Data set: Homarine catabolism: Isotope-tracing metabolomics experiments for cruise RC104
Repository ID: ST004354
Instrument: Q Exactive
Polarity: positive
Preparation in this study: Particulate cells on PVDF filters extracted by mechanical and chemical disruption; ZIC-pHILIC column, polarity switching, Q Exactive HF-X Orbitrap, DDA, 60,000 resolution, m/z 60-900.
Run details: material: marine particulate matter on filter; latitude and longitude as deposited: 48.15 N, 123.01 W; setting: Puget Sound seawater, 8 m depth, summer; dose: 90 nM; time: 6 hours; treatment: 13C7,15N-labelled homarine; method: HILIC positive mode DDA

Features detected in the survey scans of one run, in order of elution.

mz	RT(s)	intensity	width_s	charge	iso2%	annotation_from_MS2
568.2962	78	1.7e5	21	1	6
514.2857	84	2.6e5	29	1	-	C22H44NO12+
450.2331	87	9.5e4	32	1	-
392.1912	89	1.6e5	31	-	-	C17H30NO9+
320.1701	95	9.5e5	27	1	1	C14H26NO7+
350.2170	96	2.2e5	22	1	-
309.2268	96	7.4e4	25	1	-	C15H33O6+
468.2437	98	1.7e6	19	1	3	C20H38NO11+
266.1596	98	9.5e5	19	1	1	C11H24NO6+
217.1069	98	9.5e5	25	1	1	C10H17O5+
496.2748	98	8.2e5	18	1	4	C22H42NO11+
249.1331	98	4.8e5	19	1	-	C11H21O6+
234.1334	98	4.4e5	20	1	-
99.0444	98	4.1e5	26	-	-
262.1647	98	1.6e5	25	1	-
322.1857	98	1.5e5	22	1	-
473.1991	98	1.3e5	18	1	-
287.1486	98	1.2e5	23	1	-	C14H23O6+
155.0702	98	7.4e4	23	-	-
294.1908	98	7.2e4	15	1	-
370.2068	98	7.2e4	22	-	-
410.2017	98	6.7e4	19	1	-	C17H32NO10+
173.0808	99	2.8e5	20	1	-
323.1697	99	1.9e5	19	1	-	C14H27O8+
251.1851	99	1.5e5	25	1	-
368.2276	99	9.0e4	18	1	15
452.2487	99	7.6e4	17	1	-
451.2171	99	7.1e4	19	1	-
340.1962	102	1.1e5	20	-	-
460.2755	102	9.9e4	20	1	-	C19H42NO11+
346.2584	102	8.5e4	20	1	-
314.2170	102	7.7e4	19	1	-
324.2013	102	7.6e4	22	1	16
270.1908	103	1.3e5	16	1	-	C11H24O6 [M+NH4]+
209.1382	105	9.2e4	20	1	16
99.0920	106	6.9e4	25	-	-
338.1805	108	1.8e6	16	1	2
366.2119	108	8.0e4	16	1	-
328.1962	108	7.4e4	19	-	-
193.1434	109	9.9e4	19	1	11	C9H21O4+
210.1699	109	7.4e4	19	-	-
308.1701	109	6.9e4	13	-	-	C13H26NO7+
388.2537	109	6.7e4	22	1	-
284.1701	111	3.9e5	16	1	-	C11H26NO7+
156.1382	111	8.8e4	28	-	-
344.2275	112	2.7e5	16	1	-	C14H30O8 [M+NH4]+
267.1436	112	2.2e5	15	1	-
117.0548	112	7.1e4	24	-	-
300.2014	115	4.3e5	18	1	-	C12H26O7 [M+NH4]+
172.1331	116	1.2e5	36	1	-
283.1749	116	1.2e5	18	1	-
244.1905	119	3.8e5	15	1	-	C13H26NO3+
226.1799	119	3.0e5	16	1	-	C13H24NO2+
289.2482	119	1.8e5	15	1	-
218.2113	119	1.1e5	30	1	-
239.1487	121	6.8e5	17	1	-
256.1752	121	5.0e5	17	1	-	C10H22O6 [M+NH4]+
100.0760	124	4.6e5	31	1	-	C5H10NO+
117.1024	125	9.3e4	22	-	-
114.0915	128	1.8e6	22	-	-	C6H12NO+
453.3432	128	9.0e4	25	1	-	C24H45N4O4+
195.1226	130	1.2e7	16	1	1
133.0859	130	3.3e5	16	1	-
177.1120	130	2.1e5	16	1	5
130.0863	130	2.0e5	22	1	-
89.0602	130	1.5e5	22	-	-
212.1491	131	3.2e6	16	1	1
240.1803	131	4.7e5	16	1	-
302.1959	131	1.9e5	13	1	-
422.2017	131	6.6e4	16	1	-
275.2327	132	6.6e4	10	1	-
340.2592	134	1.5e5	20	1	-
230.1749	134	1.1e5	11	1	-	C12H24NO3+
212.1642	134	9.8e4	11	1	-
300.1650	137	7.3e4	15	-	-
115.0949	138	1.1e5	22	-	-
352.1962	140	2.3e5	10	1	-
289.1279	140	9.1e4	10	1	-
324.1650	140	7.1e4	13	-	-
356.1911	141	1.9e5	8	1	-	C14H30NO9+
137.0709	141	1.7e5	20	-	-
227.1751	143	1.2e6	12	1	-	C12H23N2O2+
292.1751	143	2.8e5	6	1	-
198.1488	143	2.8e5	6	-	-
216.1593	143	2.1e5	6	-	-
261.2170	143	1.4e5	5	-	-
396.2742	143	1.3e5	11	1	-	C22H38NO5+
199.0400	143	7.1e4	6	-	-
202.1800	144	2.7e6	13	1	1	4-Hydroxy-1-(2-hydroxyethyl)-2,2,6,6-tetramethylpiperidine, C11H23NO2 [M+H]+
151.0964	144	1.6e6	6	1	1
168.1229	144	1.4e6	6	1	-
312.1648	144	2.1e5	6	-	-
370.1703	144	1.9e5	6	-	-
287.2325	144	1.9e5	8	1	-
358.2067	144	1.9e5	9	-	-
196.1542	144	1.4e5	6	-	-
229.1069	144	1.3e5	6	-	-
232.1541	144	1.3e5	6	-	-
468.2439	144	1.2e5	6	-	-
402.2329	144	1.1e5	5	-	-
95.0859	144	8.0e4	8	-	-
264.1438	144	7.8e4	5	-	-
125.0710	144	7.6e4	10	-	-
382.1703	144	7.3e4	5	-	-
426.1964	144	6.9e4	6	-	-
342.1754	144	6.7e4	8	-	-
258.1697	144	6.4e4	5	-	-
245.1382	144	6.4e4	8	-	-
217.1068	145	9.3e6	5	1	1	C10H17O5+
280.1750	145	9.0e6	5	1	1	C12H26NO6+
252.1438	145	6.5e6	5	1	1	C10H22NO6+
173.0807	145	3.7e6	5	1	-
235.1173	145	3.4e6	5	1	-
257.0992	145	1.1e6	5	1	-
155.0701	145	7.7e5	5	-	-
239.1387	145	4.2e5	6	1	-	C12H19N2O3+
111.0443	145	4.2e5	5	-	-
298.1492	145	1.5e5	5	-	-
314.1805	145	1.4e5	6	-	-
184.1331	145	1.2e5	5	-	-
199.0963	145	1.2e5	5	-	-
308.2063	145	1.1e5	5	-	-
99.0444	145	1.1e5	8	-	-
204.1229	145	1.1e5	6	-	-
273.0731	145	8.6e4	3	-	-
101.0600	145	7.0e4	5	-	-
231.1701	145	7.0e4	5	-	-
284.1699	146	1.4e6	5	1	1	C11H26NO7+
267.1435	146	4.7e5	6	1	-	C11H23O7+
132.1019	146	1.9e5	19	-	-	C6H14NO2+
249.1330	146	1.7e5	5	-	-	C11H21O6+
312.2012	146	1.0e5	5	-	-
64.0165	146	8.2e4	13	-	-
206.1385	146	7.5e4	12	-	-	Dexpanthenol, C9H19NO4 [M+H]+
372.2488	146	6.7e4	6	-	-
174.1124	147	2.0e5	16	-	-	C8H16NO3+
408.2225	154	9.3e4	17	1	-
128.9535	157	1.8e5	177	-	-
111.0555	160	1.3e5	29	-	-
139.0865	163	1.3e5	30	-	-
96.0448	166	2.3e5	29	-	-
259.1472	170	2.0e5	26	1	5
123.0554	176	1.4e5	29	1	-
158.0269	176	1.0e5	32	-	-
97.0400	181	3.4e5	30	1	-
87.0558	203	7.6e4	25	-	-
150.1124	224	8.7e5	44	1	-
116.0708	233	1.3e5	25	1	-
188.1280	238	1.0e5	31	1	-
170.1174	239	1.3e5	32	1	-
233.1857	240	9.2e4	28	1	-
121.0397	242	1.4e6	28	-	-	C6H5N2O+
139.0501	242	1.2e6	28	1	-	C6H7N2O2+
93.0451	242	1.2e5	33	-	-
217.1069	243	7.0e4	6	-	-
122.0431	246	8.5e4	26	-	-
163.1327	262	1.0e5	18	-	-
144.1382	274	6.5e4	22	1	-
254.1608	277	1.4e5	30	1	-
209.1031	280	1.7e5	30	-	-	C9H13N4O2+
137.0684	280	6.8e4	28	1	-
115.0868	283	2.3e5	28	-	-
141.1133	299	3.4e5	28	1	-	Methenamine, C6H12N4 [M+H]+
136.0617	313	4.2e5	30	1	-
114.0664	332	2.6e5	26	-	-
107.9671	336	1.7e5	83	-	-
408.2223	345	7.5e4	49	-	-
194.0844	349	8.7e4	6	-	-
154.0531	351	1.2e5	28	1	5
182.0811	362	1.8e5	35	-	-	C9H12NO3+
190.1015	365	2.1e5	32	-	-
142.0620	368	1.4e5	25	-	-
146.1172	368	1.1e5	14	1	-
142.0800	368	7.8e4	25	-	-
174.0218	368	6.8e4	20	-	-
138.0548	369	1.5e7	25	1	-
143.0653	369	4.7e5	22	-	-
204.1284	369	1.2e5	23	-	-
146.0752	370	2.2e7	26	1	-
145.0721	370	5.7e6	25	-	-
145.0782	370	3.1e6	26	-	-
144.0687	370	1.4e6	25	-	-
144.0750	370	8.7e5	25	-	-
101.0826	370	1.5e5	26	-	-
94.0655	370	1.4e5	25	1	-
143.0717	370	1.4e5	26	-	-
196.1079	370	8.5e4	20	1	-
141.0736	371	2.1e5	25	-	-
61.0403	384	5.1e5	15	1	-
121.0721	384	6.5e4	13	-	-
100.0760	385	9.8e4	18	-	-
90.0918	387	3.9e5	23	1	-
130.1590	397	2.2e5	36	1	-
166.0862	403	3.4e5	25	1	1	C9H12NO2+
120.0809	404	2.1e5	25	1	-
118.1228	407	2.0e5	22	1	-
174.1364	408	7.3e4	25	1	-
137.0457	421	4.2e5	24	1	-
136.1120	421	3.5e5	263	-	-	C9H14N+
139.0726	426	2.7e5	19	1	-
99.0557	427	5.1e5	19	1	-
157.0832	427	1.9e5	19	-	-
176.1280	429	7.1e4	25	1	-
144.1018	433	7.0e5	20	1	-
212.1392	436	1.5e5	22	1	-
113.1075	437	2.2e6	29	1	-	C6H13N2+
132.1019	439	5.2e5	35	-	-	C6H14NO2+
128.0697	439	1.1e5	20	-	-
127.0727	440	5.4e6	20	1	-
144.9820	440	5.2e5	187	-	-
184.0637	442	1.4e5	19	1	5	C5H14NO4S+
76.0763	443	2.5e5	19	-	-
285.1441	444	2.4e5	24	1	-	C13H20N2O5 [M+H]+
146.0753	447	5.7e5	6	-	-
138.0549	447	3.7e5	6	-	-
145.0720	447	1.3e5	6	-	-
145.0784	447	6.9e4	8	-	-
112.0508	450	2.8e5	18	1	-
157.0971	452	1.4e5	18	1	-
152.0705	457	7.4e4	18	-	-
96.0812	465	6.6e4	93	-	-
119.0833	467	1.2e5	8	-	-
62.9824	472	8.6e4	115	-	-
64.0165	473	1.3e5	27	-	-
89.1078	473	1.1e5	147	-	-
123.0998	473	6.9e4	216	-	-
118.0863	475	5.7e7	18	1	-
62.0607	475	2.2e5	163	-	-
141.0657	475	2.1e5	20	1	-	C6H9N2O2+
176.1392	475	1.7e5	18	1	-
118.4184	475	1.0e5	5	-	-
117.7556	475	1.0e5	6	-	-
60.0644	475	7.2e4	25	-	-
119.0834	476	1.9e5	14	1	-
117.7550	476	9.9e4	13	-	-
118.4189	476	9.4e4	20	-	-
204.1229	476	6.7e4	20	-	-
133.0719	477	7.1e4	16	-	-
86.0969	480	9.1e4	42	-	-
155.0538	481	7.9e4	17	-	-
130.0499	485	6.7e4	26	-	-
198.0760	487	4.6e5	17	1	-
160.0967	497	1.1e5	20	-	-
138.0549	505	3.2e6	17	1	-
160.1080	505	7.6e4	18	-	-
94.0455	508	8.4e4	65	-	-
347.1445	510	5.4e5	20	1	2	C14H23N2O8+
118.0652	516	6.6e5	306	-	-
259.1472	516	1.9e5	130	1	5
163.1327	516	1.6e5	324	-	-
190.1073	518	2.1e5	183	-	-	C8H16NO4+
139.0178	520	4.2e5	87	-	-
128.9535	520	3.4e5	124	-	-
143.0814	522	2.6e6	17	1	1
158.1538	522	3.9e5	33	-	-
97.0764	522	1.9e5	29	1	-
144.9273	522	8.2e4	128	-	-
186.9439	522	6.3e4	42	1	-
175.1076	523	1.7e5	23	1	-	C7H15N2O3+
158.0811	523	7.0e4	23	1	-
176.1046	524	8.7e4	23	-	-
178.1072	526	1.2e6	20	1	1	C7H16NO4+
181.1213	526	2.7e5	20	1	-
163.0978	526	1.1e5	22	-	-
180.1243	527	2.3e5	22	-	-
194.0845	527	1.9e5	198	-	-
162.1123	529	9.4e5	19	1	-	C7H16NO3+
174.0385	529	2.3e5	12	1	-
122.0064	529	7.4e4	46	1	20
153.0536	531	7.2e4	14	-	-
152.0565	532	4.3e6	15	1	-	C5H6N5O+
148.0967	532	6.0e5	22	1	-	C6H14NO3+
139.0178	532	4.4e5	12	-	-
197.1144	532	3.6e5	14	1	-
168.0688	532	1.7e5	16	1	6
126.8953	534	8.4e4	59	-	-
124.8974	534	8.2e4	60	-	-
146.1174	534	7.2e4	16	-	-
236.1490	535	2.4e5	18	1	-
84.0642	535	1.5e5	69	-	-
87.0922	536	6.8e5	242	-	-
121.0318	538	2.2e6	15	1	4	C4H9O2S+
189.1232	542	2.1e5	18	1	-	C8H17N2O3+
160.0967	543	4.2e5	16	1	-	C7H14NO3+
129.1022	543	4.2e5	18	1	-
118.0864	550	3.8e5	29	1	-
171.0490	553	1.5e5	51	-	-
139.0178	556	4.1e5	26	-	-
173.0470	556	1.5e5	51	-	-
139.0501	560	6.7e5	72	-	-	Urocanic acid, C6H6N2O2 [M+H]+
155.0814	561	4.4e5	17	1	-	C7H11N2O2+
146.0811	563	1.2e5	18	-	-
225.9822	567	8.3e4	51	-	-
146.1174	568	6.6e4	18	1	-
227.9801	570	9.4e4	51	-	-
96.0812	571	8.8e4	140	-	-
116.0707	573	4.5e6	18	1	-
117.0741	575	2.5e5	16	1	-
122.0845	575	6.9e4	16	-	-
70.0658	576	4.4e5	27	1	-
165.0676	576	9.4e4	83	-	-
106.0865	578	1.8e6	19	1	-	C4H11NO2 [M+H]+
139.0178	578	4.7e5	38	-	-
88.0762	578	3.6e5	99	1	-
97.9917	579	1.8e5	127	-	-
124.0412	579	1.2e5	27	1	-
144.1018	584	2.2e5	16	1	-
118.0863	591	2.9e5	6	-	-
134.0811	594	2.3e5	42	1	-
132.1018	597	4.7e6	18	1	-
143.0814	597	3.9e5	21	1	-
133.1052	597	3.1e5	15	1	-
124.0413	598	8.5e4	11	-	-
160.0967	601	1.7e5	18	1	-	C7H14NO3+
182.0810	603	1.3e5	26	-	-
118.0863	607	1.2e6	6	-	-
138.0548	607	3.1e5	6	-	-
194.1175	607	8.5e4	218	-	-
137.0513	609	9.6e4	11	-	-
135.0473	613	2.9e7	16	1	5
136.0467	613	2.4e5	16	-	-
162.1123	617	1.0e6	23	1	1	C7H16NO3+
146.1174	618	2.4e5	17	1	-	C7H16NO2+
129.0658	623	4.4e6	16	1	1	C5H9N2O2+
84.0642	624	1.7e5	111	-	-
163.1327	624	1.3e5	48	-	-
85.0765	625	6.4e5	88	1	-
236.1489	625	6.0e5	17	1	-	C10H22NO5+
161.0919	626	1.5e5	23	1	-
187.1075	628	3.6e5	20	1	-
86.0843	633	9.2e4	78	1	-
446.0531	634	2.3e5	40	-	-
716.0601	634	2.1e5	51	-	-
448.0502	634	1.5e5	38	1	-
876.0697	634	7.5e4	37	-	-
554.0566	636	2.8e5	41	-	-
444.0561	636	1.9e5	40	1	-
391.0528	636	1.1e5	44	-	-
339.0481	636	9.1e4	35	-	-
605.0623	636	8.5e4	37	-	-
501.0532	636	7.9e4	33	-	-
711.0689	637	2.9e6	52	1	-
717.0599	637	1.6e6	52	1	41
709.0719	637	1.5e6	52	1	-
181.0374	637	1.3e5	46	-	-
606.0612	637	9.1e4	33	-	-
713.0660	638	3.5e6	54	1	81
177.0433	638	4.0e5	50	-	-
179.0404	638	3.7e5	50	-	-
707.0750	638	3.4e5	51	1	-
342.0439	638	2.0e5	45	-	-
875.0713	638	1.0e5	34	-	-
195.0763	638	1.0e5	17	1	-
872.0756	638	9.8e4	37	-	-
497.0591	638	7.9e4	37	1	-
418.5528	638	7.3e4	28	-	-
442.0591	638	6.3e4	40	1	-
338.0497	640	6.4e5	45	-	-
340.0468	640	4.8e5	48	-	-
553.0581	640	3.5e5	38	-	-
336.0526	640	2.8e5	48	-	-
721.0542	640	2.0e5	55	-	-
555.0551	640	1.9e5	36	1	-
285.0466	640	1.3e5	47	-	-
871.0771	640	7.0e4	36	-	-
552.0596	641	3.3e5	38	-	-
551.0611	641	2.4e5	41	-	-
873.0742	641	1.2e5	34	-	-
607.0594	641	9.2e4	38	-	-
499.0562	641	8.8e4	39	-	-
283.0495	641	8.4e4	41	-	-
419.5514	641	6.6e4	33	-	-
550.0625	642	1.4e5	38	-	-
874.0727	642	1.0e5	41	-	-
287.0436	642	8.3e4	43	-	-
393.0498	645	1.1e5	41	-	-
167.0927	649	6.6e4	17	-	-
111.0919	655	1.9e6	84	-	-
176.1280	655	2.3e5	16	1	-
159.0763	658	6.3e5	15	1	-
192.1228	658	8.5e4	19	-	-
156.0323	660	6.5e4	44	-	-
196.0066	661	1.8e5	69	-	-
60.0644	661	1.3e5	78	-	-
194.0095	662	2.2e5	69	-	-
167.0927	662	9.1e4	12	-	-
112.0952	664	1.2e5	81	-	-
168.0961	664	6.4e4	29	-	-
252.1438	665	7.4e5	18	1	1	C10H22NO6+
162.0759	665	9.3e4	30	1	9
169.0931	667	4.4e5	29	-	-
168.0897	667	1.2e5	29	-	-
74.0970	668	1.6e6	173	-	-
158.9809	669	8.5e4	66	-	-
176.0916	671	1.4e5	26	1	-	C7H14NO4+
211.9841	671	6.8e4	65	-	-
181.1083	672	2.2e5	26	-	-
209.9870	672	1.0e5	58	-	-
198.0104	673	3.9e5	59	1	35
161.0919	673	2.0e5	21	1	-	C6H13N2O3+
